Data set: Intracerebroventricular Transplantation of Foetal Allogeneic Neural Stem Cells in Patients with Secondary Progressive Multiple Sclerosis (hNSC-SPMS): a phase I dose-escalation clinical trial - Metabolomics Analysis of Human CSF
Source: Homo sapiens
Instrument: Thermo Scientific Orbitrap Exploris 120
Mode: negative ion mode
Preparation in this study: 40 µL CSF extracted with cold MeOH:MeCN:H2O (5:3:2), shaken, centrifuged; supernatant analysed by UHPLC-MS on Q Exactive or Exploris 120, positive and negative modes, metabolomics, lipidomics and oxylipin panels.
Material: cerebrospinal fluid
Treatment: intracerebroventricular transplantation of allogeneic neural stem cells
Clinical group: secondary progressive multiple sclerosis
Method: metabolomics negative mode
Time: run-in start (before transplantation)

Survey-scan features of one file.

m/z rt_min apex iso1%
94.9806 0.05 1.6e5 -
93.0207 0.05 7.5e4 -
155.0018 0.06 1.3e5 -
87.0088 0.07 1.1e5 -
93.0207 0.08 8.4e4 -
68.0142 0.11 1.7e5 -
155.0018 0.11 1.3e5 -
121.0295 0.14 6.8e4 -
94.9806 0.15 1.4e5 -
155.0018 0.16 1.3e5 -
93.0207 0.17 9.2e4 -
116.9725 0.19 1.3e5 -
101.0608 0.20 8.3e4 -
115.0513 0.21 1.3e5 -
94.9806 0.21 1.4e5 -
93.0207 0.23 9.9e4 -
94.9806 0.27 1.4e5 -
93.0207 0.31 9.4e4 -
93.0207 0.32 1.0e5 -
157.0871 0.35 9.5e4 -
116.9725 0.38 1.5e5 -
93.0207 0.38 9.7e4 -
93.0207 0.41 1.0e5 -
121.0295 0.42 6.7e4 -
160.9769 0.46 7.8e4 -
116.9725 0.48 1.4e5 -
234.9758 0.51 5.3e5 -
94.9806 0.51 1.4e5 -
126.9051 0.52 8.3e4 -
325.0654 0.54 1.6e5 -
216.8538 0.54 7.8e4 -
87.0087 0.55 2.6e5 -
244.9395 0.55 6.0e5 -
200.9496 0.55 2.5e5 -
432.1261 0.55 1.9e5 19
156.9599 0.55 1.6e5 -
403.0086 0.55 1.4e5 -
115.0513 0.55 1.2e5 -
358.5369 0.55 8.6e4 -
101.0244 0.56 8.9e5 5
215.5593 0.56 4.0e5 20
302.0518 0.56 1.8e5 -
421.0559 0.56 1.4e5 19
115.0401 0.56 1.2e5 -
86.0248 0.56 1.2e5 -
166.9937 0.56 8.7e4 -
91.0221 0.56 1.7e5 -
286.0762 0.56 1.4e5 -
210.0243 0.56 1.4e5 -
272.9344 0.56 7.0e4 -
290.9451 0.56 6.7e5 9
254.9493 0.56 1.8e5 -
447.9588 0.56 1.3e5 -
320.0624 0.56 8.5e4 -
184.9548 0.57 9.8e5 -
401.0508 0.57 5.5e5 13
213.0017 0.57 4.2e5 -
289.0678 0.57 2.9e5 -
353.8990 0.57 1.7e5 -
271.0573 0.57 1.4e5 -
259.8394 0.57 1.3e5 -
185.9550 0.57 1.3e5 -
358.0450 0.57 9.7e4 -
330.9380 0.57 8.4e4 -
241.8937 0.57 8.0e4 -
196.8853 0.57 5.1e5 -
85.0295 0.57 4.2e5 -
345.9045 0.57 3.5e5 -
247.9372 0.57 2.6e5 -
328.9427 0.57 1.8e5 -
118.9421 0.57 1.7e5 -
537.9315 0.57 1.2e5 -
329.9404 0.57 1.1e5 -
115.0765 0.57 1.1e5 -
220.9217 0.57 9.9e4 -
334.9749 0.57 9.2e4 -
140.9650 0.57 9.1e4 -
178.9632 0.57 8.4e4 -
294.9403 0.57 8.2e4 -
175.9526 0.57 7.4e4 -
247.4383 0.57 7.2e4 -
250.9324 0.57 6.7e4 -
367.8865 0.57 6.5e4 -
203.9474 0.58 6.1e5 -
310.9692 0.58 5.6e5 -
273.0103 0.58 4.0e5 18
439.9638 0.58 2.9e5 -
293.9428 0.58 2.3e5 -
292.9450 0.58 2.2e5 -
405.0286 0.58 2.1e5 18
168.9993 0.58 2.0e5 -
443.8719 0.58 1.6e5 -
274.9722 0.58 1.6e5 -
461.1461 0.58 1.2e5 60
116.9492 0.58 1.2e5 -
304.9821 0.58 1.1e5 -
292.8956 0.58 1.0e5 -
256.9395 0.58 9.7e4 -
391.0324 0.58 9.7e4 -
425.0031 0.58 9.3e4 -
276.8422 0.58 8.4e4 -
538.9289 0.58 8.3e4 -
460.9486 0.58 8.1e4 -
521.6427 0.58 7.5e4 -
121.0295 0.58 7.0e4 -
496.8817 0.58 6.5e4 -
202.9495 0.58 8.4e5 -
344.9068 0.58 7.4e5 -
438.9664 0.58 4.3e5 -
406.9924 0.58 3.4e5 10
346.9022 0.58 3.2e5 -
442.8743 0.58 3.1e5 -
536.9338 0.58 1.8e5 -
420.9938 0.58 1.7e5 -
444.8697 0.58 1.7e5 -
440.9611 0.58 1.5e5 -
310.9534 0.58 1.4e5 -
366.8886 0.58 1.2e5 -
157.1234 0.58 1.1e5 -
178.9507 0.58 1.0e5 -
240.8958 0.58 9.6e4 -
349.8124 0.58 8.4e4 -
244.9979 0.58 8.4e4 -
312.9537 0.58 8.2e4 -
195.9267 0.58 7.1e4 -
160.9391 0.58 7.0e4 -
216.9094 0.59 7.2e5 -
196.9232 0.59 3.9e5 -
204.9451 0.59 3.2e5 -
326.9341 0.59 2.5e5 -
98.9643 0.59 1.9e5 -
348.8144 0.59 1.7e5 -
299.0934 0.59 1.4e5 -
424.9016 0.59 1.1e5 -
113.0357 0.59 1.0e5 -
336.8589 0.59 1.0e5 -
109.0408 0.59 9.1e4 -
158.9598 0.59 8.7e4 -
558.9161 0.59 7.6e4 -
98.9559 0.59 8.3e5 -
435.0450 0.59 7.6e5 -
304.0868 0.59 3.1e5 -
248.9785 0.59 2.4e5 -
381.8812 0.59 1.1e5 -
287.8219 0.59 1.0e5 -
518.9612 0.59 9.8e4 -
350.8101 0.59 8.3e4 -
79.9574 0.59 7.4e4 -
264.9433 0.60 5.1e5 -
254.9816 0.60 3.9e5 -
189.8543 0.60 2.3e5 -
132.9002 0.60 2.0e5 -
283.9193 0.60 1.6e5 -
192.9583 0.60 1.5e5 -
266.9018 0.60 8.3e4 -
405.0162 0.60 7.6e4 -
284.9123 0.60 1.1e6 9
285.0729 0.60 1.1e6 -
260.0776 0.60 1.0e6 14
283.9141 0.60 9.8e5 -
188.8564 0.60 5.2e5 -
135.8948 0.60 4.9e5 -
293.0450 0.60 4.0e5 -
242.0670 0.60 3.4e5 -
179.9030 0.60 3.3e5 -
145.0143 0.60 2.6e5 -
140.9665 0.60 2.0e5 -
137.8919 0.60 1.9e5 -
217.0163 0.60 1.9e5 -
302.0994 0.60 1.9e5 -
210.0286 0.60 1.7e5 -
94.9808 0.60 1.6e5 -
266.9404 0.60 1.6e5 -
559.1708 0.60 1.1e5 -
192.8488 0.60 9.2e4 -
245.0780 0.60 8.8e4 -
196.9317 0.60 7.9e4 -
178.9051 0.60 5.7e5 -
206.8605 0.60 3.7e5 -
156.9158 0.60 2.8e5 -
264.9056 0.60 2.6e5 -
117.0193 0.60 2.3e5 -
188.0564 0.60 2.2e5 -
259.0224 0.60 2.1e5 -
268.8511 0.60 1.9e5 -
97.9595 0.60 1.6e5 -
330.8420 0.60 1.6e5 -
335.0427 0.60 1.2e5 -
113.0130 0.60 9.7e4 -
265.9035 0.60 8.8e4 -
132.9368 0.61 5.0e5 -
193.0264 0.61 4.8e5 -
208.8574 0.61 3.9e5 -
130.9986 0.61 3.7e5 -
154.9986 0.61 3.3e5 -
170.8837 0.61 2.0e5 -
233.0474 0.61 1.6e5 -
482.1612 0.61 1.4e5 -
290.0882 0.61 1.4e5 -
261.0728 0.61 1.3e5 -
